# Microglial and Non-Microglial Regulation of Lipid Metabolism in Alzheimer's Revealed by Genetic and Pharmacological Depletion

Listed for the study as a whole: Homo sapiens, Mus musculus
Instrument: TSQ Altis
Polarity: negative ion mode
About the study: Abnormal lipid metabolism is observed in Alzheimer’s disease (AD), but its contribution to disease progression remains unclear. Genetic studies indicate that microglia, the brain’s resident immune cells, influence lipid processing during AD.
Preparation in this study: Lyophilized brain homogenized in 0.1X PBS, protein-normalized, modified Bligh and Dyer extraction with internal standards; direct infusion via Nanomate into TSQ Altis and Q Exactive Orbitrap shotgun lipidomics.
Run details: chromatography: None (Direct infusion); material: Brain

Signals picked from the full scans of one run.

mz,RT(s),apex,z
706.7,29,4.9e4,-
944.4,29,4.8e4,-
644.5,29,4.7e4,-
953.1,29,4.6e4,-
912.0,29,4.6e4,-
940.3,29,4.3e4,-
961.2,29,3.8e4,-
949.9,29,3.3e4,-
612.2,29,3.0e4,-
951.6,29,3.0e4,-
993.2,29,2.9e4,-
781.5,30,7.9e4,-
628.8,30,7.4e4,-
743.7,30,7.3e4,-
603.2,30,6.1e4,-
657.3,30,5.8e4,-
605.0,30,5.7e4,-
713.1,30,5.7e4,-
630.6,30,5.3e4,-
642.8,30,5.2e4,-
621.3,30,5.2e4,-
653.9,30,5.1e4,-
671.4,30,5.0e4,-
682.8,30,4.7e4,-
732.7,30,4.7e4,-
711.8,30,4.6e4,-
641.0,30,4.3e4,-
643.6,30,4.2e4,-
695.5,30,3.8e4,-
829.8,30,3.8e4,-
985.0,30,3.7e4,1
636.4,30,3.6e4,-
989.5,30,3.3e4,-
627.8,30,3.0e4,-
951.2,30,2.8e4,-
973.6,30,2.6e4,-
663.1,30,8.3e4,1
719.3,30,8.1e4,-
674.6,30,7.5e4,-
680.4,30,7.2e4,-
664.8,30,6.2e4,-
881.4,30,6.2e4,-
735.2,30,5.9e4,-
715.1,30,5.8e4,-
652.9,30,5.6e4,-
647.0,30,5.5e4,-
647.8,30,5.3e4,-
932.9,30,4.9e4,-
648.7,30,4.7e4,-
975.6,30,4.3e4,-
907.0,30,4.0e4,-
936.7,30,3.8e4,-
972.1,30,3.8e4,-
957.9,30,2.9e4,-
852.5,31,7.9e4,-
737.6,31,7.3e4,-
660.0,31,7.1e4,-
608.9,31,6.4e4,-
703.4,31,5.7e4,-
637.5,31,5.7e4,-
900.2,31,5.6e4,1
643.9,31,5.2e4,-
927.1,31,5.1e4,-
943.3,31,5.1e4,-
867.8,31,5.0e4,-
636.8,31,5.0e4,-
873.9,31,4.9e4,-
633.7,31,4.9e4,-
733.1,31,4.5e4,-
906.1,31,4.3e4,-
609.9,31,4.3e4,-
942.4,31,4.1e4,-
651.6,31,3.7e4,-
908.7,31,3.5e4,-
915.6,31,3.0e4,-
958.4,31,2.8e4,-
692.7,32,7.8e4,-
712.4,32,7.0e4,1
803.5,32,6.1e4,-
607.1,32,5.9e4,-
616.4,32,5.5e4,-
919.0,32,5.3e4,-
653.3,32,5.3e4,-
672.8,32,4.8e4,-
923.6,32,4.7e4,-
665.5,32,4.5e4,-
953.5,32,4.2e4,-
695.9,32,4.0e4,-
959.2,32,3.8e4,1
799.5,33,7.2e4,-
660.9,33,7.1e4,-
640.2,33,6.4e4,-
948.3,33,6.0e4,1
628.4,33,5.8e4,-
699.2,33,5.6e4,-
950.6,33,5.6e4,-
603.8,33,5.4e4,-
759.7,33,5.3e4,-
872.9,33,5.2e4,-
690.2,33,5.2e4,-
672.3,33,4.4e4,-
613.6,33,4.3e4,-
632.9,33,4.2e4,-
997.1,33,4.0e4,-
945.4,33,3.8e4,-
892.0,33,3.8e4,-
730.6,34,9.9e4,-
670.9,34,5.8e4,-
859.4,34,5.3e4,-
696.6,34,4.9e4,-
913.4,34,4.5e4,-
982.3,34,4.5e4,-
855.6,34,4.4e4,-
697.1,34,4.2e4,-
649.0,34,3.9e4,-
911.0,34,3.0e4,-
931.0,34,2.8e4,-
756.4,34,1.0e5,-
705.8,34,6.7e4,-
694.9,34,6.2e4,-
892.7,34,5.2e4,-
735.5,34,5.0e4,-
907.6,34,4.8e4,-
624.4,34,4.8e4,-
610.2,34,4.3e4,-
941.1,34,4.0e4,-
973.3,34,3.8e4,-
962.1,34,2.9e4,-
944.9,34,2.6e4,-
666.0,35,5.8e4,-
741.5,35,5.7e4,-
785.1,35,5.3e4,-
663.5,35,5.1e4,-
921.8,35,4.4e4,1
971.1,35,3.9e4,-
995.9,35,3.8e4,-
964.0,35,3.7e4,-
956.0,35,2.2e4,-
658.2,36,7.8e4,-
740.7,36,6.3e4,-
717.1,36,6.2e4,-
826.2,36,5.7e4,-
736.6,36,5.5e4,-
648.2,36,4.9e4,-
632.5,36,4.4e4,-
949.2,36,3.8e4,-
612.5,36,3.1e4,-
785.5,37,8.4e4,-
815.5,37,5.8e4,-
870.8,37,5.6e4,-
946.7,37,3.9e4,-
966.6,37,3.5e4,-
942.7,37,3.5e4,-
919.5,37,3.4e4,-
935.6,37,3.1e4,-
659.2,38,8.3e4,-
644.9,38,7.0e4,-
739.7,38,6.5e4,-
719.7,38,6.4e4,-
698.8,38,6.2e4,-
924.5,38,5.4e4,-
953.9,38,5.4e4,-
680.1,38,5.2e4,-
852.2,38,4.6e4,-
897.5,38,4.5e4,-
638.0,38,4.4e4,-
617.3,38,4.4e4,-
873.6,38,3.7e4,-
611.2,38,3.5e4,-
902.9,38,3.3e4,-
819.5,38,8.3e4,-
620.3,38,6.3e4,-
675.0,38,6.0e4,-
606.1,38,5.4e4,-
945.8,38,3.8e4,-
951.4,38,3.4e4,-
929.1,38,2.5e4,-
868.7,39,7.4e4,-
631.6,39,6.5e4,-
601.8,39,6.4e4,-
707.1,39,5.9e4,-
667.7,39,5.8e4,-
831.1,39,5.5e4,-
691.8,39,5.4e4,-
681.0,39,5.2e4,-
614.0,39,5.0e4,-
637.0,39,4.8e4,-
801.3,39,4.7e4,-
936.2,39,4.4e4,1
674.0,39,4.0e4,-
993.2,39,4.0e4,-
953.3,39,3.7e4,-
916.0,39,2.6e4,-
759.4,40,6.7e4,-
650.8,40,5.3e4,-
646.8,40,4.6e4,-
735.8,40,4.5e4,-
625.5,40,4.0e4,-
653.9,40,3.8e4,-
956.8,40,3.4e4,-
